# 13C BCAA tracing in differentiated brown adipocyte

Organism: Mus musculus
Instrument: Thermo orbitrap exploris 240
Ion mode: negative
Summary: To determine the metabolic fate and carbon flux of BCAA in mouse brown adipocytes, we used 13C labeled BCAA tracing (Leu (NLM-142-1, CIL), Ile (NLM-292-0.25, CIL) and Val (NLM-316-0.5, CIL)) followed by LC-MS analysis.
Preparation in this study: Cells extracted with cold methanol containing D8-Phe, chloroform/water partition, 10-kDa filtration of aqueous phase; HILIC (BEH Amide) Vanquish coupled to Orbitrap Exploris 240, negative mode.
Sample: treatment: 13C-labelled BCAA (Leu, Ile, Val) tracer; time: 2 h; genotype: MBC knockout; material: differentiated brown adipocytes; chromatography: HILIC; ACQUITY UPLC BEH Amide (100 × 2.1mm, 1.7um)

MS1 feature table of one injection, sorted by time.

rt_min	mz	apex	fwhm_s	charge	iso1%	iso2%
3.02	148.0404	1.0e5	24	-	-	-
3.02	257.0782	1.0e5	7	-	-	-
3.02	128.0176	6.2e4	7	-	-	-
3.04	179.0381	3.8e5	6	-	-	-
3.04	202.0738	2.5e5	14	-	-	-
3.04	365.1173	1.4e5	7	1	19	-
3.04	314.9280	1.3e5	21	-	-	-
3.04	154.9474	1.2e5	22	-	-	-
3.04	232.9791	1.2e5	20	-	-	-
3.04	173.0819	9.0e4	12	-	-	-
3.04	178.0438	7.8e4	28	-	-	-
3.04	173.9575	7.7e4	23	-	-	-
3.04	416.0218	7.1e4	65	-	-	-
3.05	287.0862	4.5e5	14	-	-	-
3.05	156.9909	4.1e5	24	-	-	-
3.05	223.0200	3.1e5	21	-	-	-
3.05	129.0194	3.0e5	29	-	-	-
3.05	143.9915	2.3e5	21	-	-	-
3.05	254.9612	2.0e5	19	-	-	-
3.05	243.0962	2.0e5	14	1	19	-
3.05	122.0725	1.3e5	7	-	-	-
3.05	203.0232	1.1e5	27	-	-	-
3.05	72.0091	1.1e5	30	-	-	-
3.05	503.2070	9.4e4	6	-	-	-
3.05	201.0349	9.1e4	12	-	-	-
3.05	281.0891	8.1e4	7	-	-	-
3.05	322.0466	7.0e4	41	-	-	-
3.05	336.9645	6.7e4	16	-	-	-
3.05	190.0258	6.2e4	38	-	-	-
3.06	232.9248	2.6e5	22	-	-	-
3.06	117.0558	2.4e5	9	-	-	-
3.06	156.9985	9.9e4	34	-	-	-
3.06	214.0292	9.2e4	40	-	-	-
3.06	289.1018	8.9e4	19	-	-	-
3.08	308.1158	4.0e5	10	1	9	-
3.08	166.0145	1.5e5	6	-	-	-
3.08	235.9738	1.4e5	31	-	-	-
3.08	392.0895	1.0e5	12	-	-	-
3.08	104.0619	8.2e4	11	-	-	-
3.09	179.0381	3.4e5	3	1	11	-
3.09	204.0666	2.8e5	7	1	16	-
3.09	190.0180	2.7e5	6	-	-	-
3.09	389.1150	1.9e5	8	1	17	-
3.09	300.0397	1.3e5	12	-	-	-
3.09	267.1087	1.2e5	12	-	-	-
3.09	403.0999	1.2e5	10	-	-	-
3.09	485.1602	9.8e4	10	1	27	-
3.09	229.1346	7.9e4	9	-	-	-
3.09	234.9759	6.4e4	27	-	-	-
3.11	158.0611	1.1e5	36	-	-	-
3.11	309.1083	1.1e5	11	-	-	-
3.11	136.9913	8.8e4	33	-	-	-
3.12	271.0760	6.8e4	6	-	-	-
3.13	209.9690	3.5e5	10	-	-	-
3.13	149.0455	1.8e5	7	-	-	-
3.13	156.0014	1.6e5	32	-	-	-
3.13	259.0437	9.6e4	21	-	-	-
3.13	310.9022	9.1e4	20	-	-	-
3.13	206.9944	8.2e4	7	-	-	-
3.13	225.9431	6.7e4	7	-	-	-
3.13	174.9925	6.3e4	17	-	-	-
3.15	99.0064	1.3e5	17	-	-	-
3.15	196.9943	1.2e5	20	-	-	-
3.16	172.9579	7.3e5	21	-	-	-
3.16	179.0381	3.7e5	7	-	-	-
3.16	109.0408	9.3e4	27	-	-	-
3.16	254.9487	7.5e4	18	-	-	-
3.17	201.0256	7.9e5	25	1	12	-
3.17	119.0170	2.5e5	30	-	-	-
3.17	121.0507	2.3e5	7	-	-	-
3.17	341.1449	2.2e5	11	-	-	-
3.17	236.9924	1.8e5	17	-	-	-
3.17	129.0558	1.8e5	17	-	-	-
3.19	181.0718	2.2e5	6	-	-	-
3.19	167.8365	1.5e5	6	-	-	-
3.19	223.0588	1.1e5	5	-	-	-
3.19	299.0064	9.1e4	19	-	-	-
3.20	97.0659	3.9e5	6	-	-	-
3.20	141.0557	1.7e5	7	-	-	-
3.20	225.9268	1.4e5	43	-	-	-
3.20	204.9245	1.3e5	38	-	-	-
3.20	121.0314	6.5e4	31	-	-	-
3.22	94.9251	7.1e5	2	-	-	-
3.22	177.9056	1.5e5	5	-	-	-
3.22	198.9077	9.9e4	5	-	-	-
3.22	179.9027	9.6e4	5	-	-	-
3.23	304.1127	4.3e5	8	1	19	-
3.23	121.9441	3.9e5	7	-	-	-
3.23	116.9725	3.8e5	22	-	-	-
3.23	498.2897	2.9e5	6	1	22	-
3.23	344.1194	2.1e5	12	-	-	-
3.23	182.9500	1.5e5	7	-	-	-
3.23	135.9210	1.3e5	5	-	-	-
3.23	157.0273	1.3e5	6	-	-	-
3.23	118.9696	1.2e5	21	-	-	-
3.24	223.0824	5.4e5	6	1	7	-
3.24	370.1075	4.2e5	5	1	14	-
3.24	260.0348	2.3e5	15	-	-	-
3.24	481.2574	2.1e5	4	-	-	-
3.24	173.0041	2.0e5	4	-	-	-
3.24	171.8887	1.9e5	6	-	-	-
3.24	192.9586	1.7e5	6	-	-	-
3.24	223.0289	1.7e5	4	-	-	-
3.24	225.0260	1.5e5	4	-	-	-
3.24	176.9811	1.4e5	6	-	-	-
3.24	173.8857	1.2e5	6	-	-	-
3.24	199.0018	1.1e5	9	-	-	-
3.24	247.0217	1.0e5	9	-	-	-
3.24	208.8454	1.0e5	6	-	-	-
3.24	367.1078	9.3e4	5	-	-	-
3.24	329.1528	8.9e4	14	-	-	-
3.24	268.8011	8.8e4	6	-	-	-
3.24	365.0705	8.7e4	17	-	-	-
3.24	311.1018	8.4e4	8	-	-	-
3.24	350.0811	8.0e4	5	-	-	-
3.24	295.0275	7.1e4	8	-	-	-
3.24	211.0019	7.1e4	14	-	-	-
3.26	317.1011	6.8e5	6	1	12	30
3.26	323.1073	5.1e5	3	-	-	-
3.26	128.9992	3.5e5	7	-	-	-
3.26	150.8867	3.4e5	5	-	-	-
3.26	152.8837	3.2e5	5	-	-	-
3.26	237.1012	3.1e5	3	-	-	-
3.26	226.0125	3.0e5	12	-	-	-
3.26	163.8403	2.5e5	11	-	-	-
3.26	130.9963	2.1e5	7	-	-	-
3.26	228.0282	1.9e5	16	-	-	-
3.26	359.0836	1.6e5	4	-	-	-
3.26	229.0121	1.4e5	12	-	-	-
3.26	132.9544	1.4e5	11	-	-	-
3.26	161.0357	1.4e5	19	-	-	-
3.26	210.8423	1.3e5	4	-	-	-
3.26	301.0698	1.2e5	5	-	-	-
3.26	228.0095	1.0e5	11	-	-	-
3.26	154.8808	9.7e4	5	-	-	-
3.26	166.8605	9.6e4	4	-	-	-
3.26	239.0984	9.3e4	3	-	-	-
3.26	220.9711	8.8e4	10	-	-	-
3.26	168.8575	8.8e4	5	-	-	-
3.26	231.0278	8.3e4	11	-	-	-
3.26	168.9141	8.1e4	7	-	-	-
3.26	164.8393	8.1e4	4	-	-	-
3.26	254.9972	8.0e4	4	-	-	-
3.26	175.0013	7.9e4	9	-	-	-
3.26	210.9464	7.3e4	4	-	-	-
3.26	256.9943	7.2e4	4	-	-	-
3.26	233.9183	7.1e4	4	-	-	-
3.26	170.8333	7.1e4	11	-	-	-
3.26	170.9112	6.7e4	6	-	-	-
3.26	204.8254	6.5e4	4	-	-	-
3.26	212.0305	6.4e4	4	-	-	-
3.27	108.9020	5.1e5	10	-	-	-
3.27	96.9221	4.1e5	8	-	-	-
3.27	130.9573	4.0e5	10	-	-	-
3.27	110.8990	3.6e5	9	-	-	-
3.27	332.0593	2.9e5	18	1	10	40
3.27	197.0386	1.1e5	5	-	-	-
3.27	162.8425	1.1e5	14	-	-	-
3.27	98.9668	9.9e4	8	-	-	-
3.27	127.0151	7.8e4	7	-	-	-
3.28	146.8668	3.8e5	11	-	-	-
3.28	167.8367	3.4e5	16	-	-	-
3.28	169.8337	3.0e5	16	-	-	-
3.28	96.9698	2.8e5	14	-	-	-
3.28	211.1088	2.4e5	3	-	-	-
3.28	165.8373	2.4e5	11	-	-	-
3.28	128.8922	1.8e5	23	-	-	-
3.28	148.8639	1.3e5	12	-	-	-
3.28	164.8396	9.0e4	8	-	-	-
3.28	217.1290	7.2e4	5	-	-	-
3.30	305.0968	8.2e5	4	1	13	-
3.30	509.2887	5.9e5	3	1	23	-
3.30	155.9112	5.5e5	8	-	-	-
3.30	116.0040	4.6e5	11	-	-	-
3.30	157.9082	3.7e5	11	-	-	-
3.30	144.8697	3.0e5	10	-	-	-
3.30	118.0010	2.9e5	11	-	-	-
3.30	341.0728	2.4e5	4	1	20	40
3.30	130.8893	1.8e5	23	-	-	-
3.30	132.8864	6.4e4	23	-	-	-
3.31	127.0168	8.9e5	20	-	-	-
3.31	129.0139	3.5e5	16	-	-	-
3.31	171.0042	1.7e5	11	-	-	-
3.31	280.0366	9.2e4	7	-	-	-
3.31	226.0046	9.0e4	14	-	-	-
3.31	159.9055	8.0e4	13	-	-	-
3.33	97.9650	2.0e5	15	-	-	-
3.33	224.0075	1.7e5	13	-	-	-
3.33	287.0906	1.3e5	9	-	-	-
3.33	171.8318	1.3e5	15	-	-	-
3.34	202.0726	2.3e5	12	-	-	-
3.34	483.2730	1.8e5	2	-	-	-
3.34	169.0072	1.5e5	14	-	-	-
3.34	99.9621	7.0e4	11	-	-	-
3.35	481.2574	3.7e5	3	-	-	-
3.35	202.0850	3.1e5	22	-	-	-
3.35	208.9346	3.0e5	19	-	-	-
3.35	74.9402	2.0e5	21	-	-	-
3.35	222.0105	1.5e5	9	-	-	-
3.35	296.1271	6.7e4	6	-	-	-
3.37	202.0739	3.3e5	5	-	-	-
3.37	229.1346	1.7e5	4	-	-	-
3.37	202.0701	1.6e5	3	-	-	-
3.37	210.9317	9.2e4	19	-	-	-
3.37	212.0335	8.9e4	14	-	-	-
3.37	286.9122	8.1e4	7	-	-	-
3.37	200.9318	7.9e4	12	-	-	-
3.37	801.3394	7.9e4	19	-	-	-
3.37	347.0813	7.8e4	5	-	-	-
3.37	490.4896	7.2e4	16	-	-	-
3.37	339.1464	6.3e4	7	-	-	-
3.37	677.6650	6.3e4	15	-	-	-
3.38	202.0728	2.7e5	12	-	-	-
3.38	248.9794	2.0e5	18	-	-	-
3.38	409.9859	1.2e5	17	-	-	-
3.38	327.4860	1.2e5	17	-	-	-
3.38	265.1102	9.6e4	7	-	-	-
3.38	461.9907	8.1e4	16	-	-	-
3.38	199.0493	7.2e4	6	-	-	-
3.38	226.1014	6.8e4	9	-	-	-
3.38	489.4911	6.5e4	16	-	-	-
3.38	344.4965	6.4e4	8	-	-	-
3.39	301.9828	1.9e5	18	-	-	-
3.39	269.0507	1.3e5	10	-	-	-
3.39	358.1270	1.2e5	11	-	-	-
3.39	835.3445	1.1e5	16	1	35	-
3.39	515.9927	8.8e4	16	-	-	-
3.39	382.4856	6.2e4	16	-	-	-
3.41	193.9792	9.1e5	18	-	-	-
3.41	87.9726	9.0e5	18	-	-	-
3.41	89.9697	6.3e5	18	-	-	-
3.41	197.9733	5.7e5	18	-	-	-
3.41	144.9700	5.7e5	18	-	-	-
3.41	328.4845	2.3e5	17	-	-	-
3.41	498.9906	2.1e5	16	1	13	49
3.41	106.9228	2.1e5	18	-	-	-
3.41	694.6674	2.0e5	16	-	-	-
3.41	499.6564	1.8e5	16	-	-	-
3.41	303.9799	1.6e5	16	-	-	-
3.41	246.9823	1.3e5	16	-	-	-
3.41	251.0402	1.2e5	7	-	-	-
3.41	785.0034	1.1e5	16	-	-	-
3.41	426.9881	8.5e4	16	-	-	-
3.41	357.9810	8.3e4	16	-	-	-
3.41	411.9829	7.2e4	15	-	-	-
3.41	110.9169	7.2e4	17	-	-	-
3.41	305.9769	7.0e4	17	-	-	-
3.41	426.3223	7.0e4	10	-	-	-
3.41	427.6538	6.6e4	16	-	-	-
3.42	125.9464	3.4e5	18	-	-	-
3.42	123.9494	3.3e5	18	-	-	-
3.42	838.0070	2.9e5	16	-	-	-
3.42	329.4831	2.4e5	17	-	-	-
3.42	108.9198	2.1e5	18	-	-	-
3.42	498.3249	2.0e5	16	1	17	67
3.42	330.4816	1.9e5	17	-	-	-
3.42	356.9825	1.6e5	17	-	-	-
3.42	462.9894	1.6e5	16	1	43	74
3.42	198.0176	1.5e5	26	-	-	-
3.42	836.6756	1.5e5	16	-	-	-
3.42	250.9765	1.2e5	18	-	-	-
3.42	91.9667	1.1e5	18	-	-	-
3.42	692.6703	7.9e4	16	-	-	-
3.43	836.0098	2.2e5	16	-	-	-
3.43	695.3331	1.8e5	16	-	-	-
3.43	837.3412	1.8e5	17	-	-	-
3.43	354.9855	1.5e5	16	-	-	-
3.43	355.9841	1.4e5	17	-	-	-
3.43	199.9704	1.2e5	18	-	-	-
3.43	784.3378	1.0e5	16	-	-	-
3.43	517.9897	9.0e4	16	-	-	-
3.43	407.9890	8.3e4	15	-	-	-
3.43	358.9796	6.8e4	17	-	-	-
3.43	802.0052	6.7e4	16	-	-	-
3.43	281.0547	6.6e4	6	-	-	-
3.43	516.6585	6.3e4	16	3	62	-
3.45	225.0980	6.3e5	10	-	-	-
3.45	838.6725	1.4e5	17	3	97	-
3.45	127.9435	1.2e5	18	-	-	-
3.45	202.0942	1.1e5	4	-	-	-
3.45	299.9857	7.6e4	18	-	-	-
3.45	501.6532	7.6e4	9	-	-	-
3.45	785.6691	7.2e4	16	-	-	-
3.46	837.5078	1.5e5	14	-	-	-
3.46	331.4801	1.3e5	17	-	-	-
3.46	460.9924	9.9e4	17	-	-	-
3.46	295.1208	7.1e4	4	-	-	-
3.46	835.0115	7.0e4	16	-	-	-
3.48	497.6593	1.7e5	16	1	15	-
3.48	693.3362	1.2e5	17	-	-	-
3.48	836.5091	1.1e5	15	-	-	-
3.48	697.3304	9.9e4	16	-	-	-
3.48	496.9937	9.4e4	16	-	-	-
3.48	273.0749	8.6e4	8	-	-	-
3.48	496.3279	6.6e4	14	-	-	-
3.48	802.6715	6.4e4	16	-	-	-
3.49	800.6746	6.8e4	15	-	-	-
3.50	225.0244	4.0e5	7	-	-	-
3.50	181.0718	2.4e5	7	-	-	-
3.50	696.6646	1.1e5	16	-	-	-
3.50	121.0507	1.1e5	9	-	-	-
3.50	783.6717	9.5e4	16	-	-	-
3.50	224.0280	9.1e4	7	-	-	-
3.50	221.0840	7.1e4	7	-	-	-
3.50	834.6788	6.6e4	15	-	-	-
3.50	428.3195	6.4e4	13	-	-	-
3.52	290.0828	2.7e5	12	1	12	-
3.52	783.0067	1.0e5	16	1	50	-
3.52	236.0929	9.4e4	5	-	-	-
3.52	835.5109	6.3e4	12	-	-	-
3.53	695.9989	1.5e5	16	-	-	-
3.53	641.6635	6.8e4	16	-	-	-
3.54	202.0828	3.1e5	6	-	-	-
3.54	697.9961	7.6e4	5	-	-	-
3.56	288.0858	8.7e5	12	1	9	-
3.56	694.0018	1.5e5	17	-	-	-
3.56	174.9642	1.3e5	15	-	-	-
3.56	839.3385	1.2e5	17	-	-	-
3.56	229.1346	1.2e5	4	-	-	-
3.56	676.9997	6.6e4	16	-	-	-
3.56	782.3408	6.2e4	16	-	-	-
3.57	176.0387	6.0e5	4	-	-	-
3.57	837.0085	1.7e5	16	-	-	-
3.57	170.9855	1.6e5	3	-	-	-
3.57	120.0569	1.5e5	12	-	-	-
3.57	840.0039	1.4e5	16	-	-	-
3.57	192.9456	9.0e4	11	-	-	-
3.57	177.9985	7.6e4	8	-	-	-
3.59	188.9516	7.7e5	11	1	9	74
3.59	135.0759	4.3e5	9	-	-	-
3.59	132.8679	4.2e5	10	-	-	-
3.59	128.0354	2.6e5	7	-	-	-
3.59	134.8649	2.1e5	11	-	-	-
3.59	198.9545	1.8e5	7	-	-	-
3.59	252.9417	1.6e5	8	-	-	-
3.59	158.9106	1.2e5	11	-	-	-
3.59	838.5061	1.1e5	14	1	80	-
3.59	134.8662	9.6e4	12	-	-	-
3.59	136.8633	8.7e4	12	-	-	-
3.59	165.0193	8.1e4	8	-	-	-
3.59	179.0487	7.1e4	3	-	-	-
3.59	144.9618	6.8e4	10	-	-	-
3.60	205.0289	2.1e5	3	-	-	-
3.60	168.9894	1.7e5	16	-	-	-
3.60	116.0354	1.4e5	8	-	-	-
3.60	330.9191	1.3e5	10	-	-	-
3.60	212.9792	1.0e5	12	-	-	-
3.60	88.0040	9.6e4	15	-	-	-
3.60	126.0310	6.3e4	14	-	-	-
3.61	162.9824	6.0e5	13	-	-	-
3.61	156.9123	4.6e5	10	-	-	-
3.61	157.9082	3.1e5	3	-	-	-
3.61	118.9926	1.7e5	12	-	-	-
3.61	158.9092	1.0e5	7	-	-	-
3.61	112.9225	9.0e4	10	-	-	-
3.61	173.0042	8.1e4	4	-	-	-
3.61	160.9076	6.3e4	9	-	-	-
3.63	134.8947	7.7e5	6	-	-	-
3.63	170.0239	6.0e5	3	-	-	-
3.63	303.0855	5.8e5	3	1	12	38
3.63	323.0402	5.6e5	3	1	13	34
3.63	255.2331	5.0e5	121	1	16	-
3.63	208.1286	5.0e5	3	-	-	-
3.63	290.0632	4.8e5	3	1	9	-
3.63	358.1270	4.3e5	7	-	-	-
3.63	169.8337	3.7e5	7	-	-	-
3.63	223.0824	3.4e5	4	-	-	-
3.63	287.0635	2.9e5	4	-	-	-
3.63	283.2644	2.8e5	37	1	19	-
3.63	202.0732	2.6e5	19	-	-	-
3.63	172.0210	2.5e5	3	-	-	-
3.63	136.8917	2.3e5	5	-	-	-
3.63	128.9992	2.2e5	4	-	-	-
3.63	251.0806	2.1e5	4	-	-	-
3.63	462.2990	2.0e5	4	-	-	-
3.63	308.0909	1.9e5	3	-	-	-
3.63	171.8887	1.9e5	4	-	-	-
3.63	130.9963	1.8e5	3	-	-	-
3.63	152.8837	1.7e5	2	-	-	-
3.63	122.9758	1.7e5	14	-	-	-
3.63	267.0909	1.7e5	3	-	-	-
3.63	202.1080	1.5e5	3	-	-	-
3.63	223.0219	1.3e5	3	-	-	-
3.63	360.1241	1.2e5	7	-	-	-
3.63	438.0744	1.1e5	3	-	-	-
3.63	173.8857	1.0e5	5	-	-	-
3.63	468.0846	1.0e5	2	-	-	-
3.63	131.0350	9.8e4	7	-	-	-
3.63	323.0227	9.4e4	5	-	-	-
3.63	287.0906	9.3e4	3	-	-	-
3.63	135.8948	9.2e4	4	-	-	-
3.63	276.0297	8.8e4	12	-	-	-
3.63	263.0344	8.4e4	5	-	-	-
3.63	137.0357	8.1e4	3	-	-	-
3.63	281.2488	7.8e4	17	-	-	-
3.63	485.0919	7.7e4	3	-	-	-
3.63	227.0673	7.6e4	4	-	-	-
3.63	192.0303	7.3e4	29	-	-	-
3.63	260.0348	7.0e4	2	-	-	-
3.63	556.3178	6.8e4	9	-	-	-
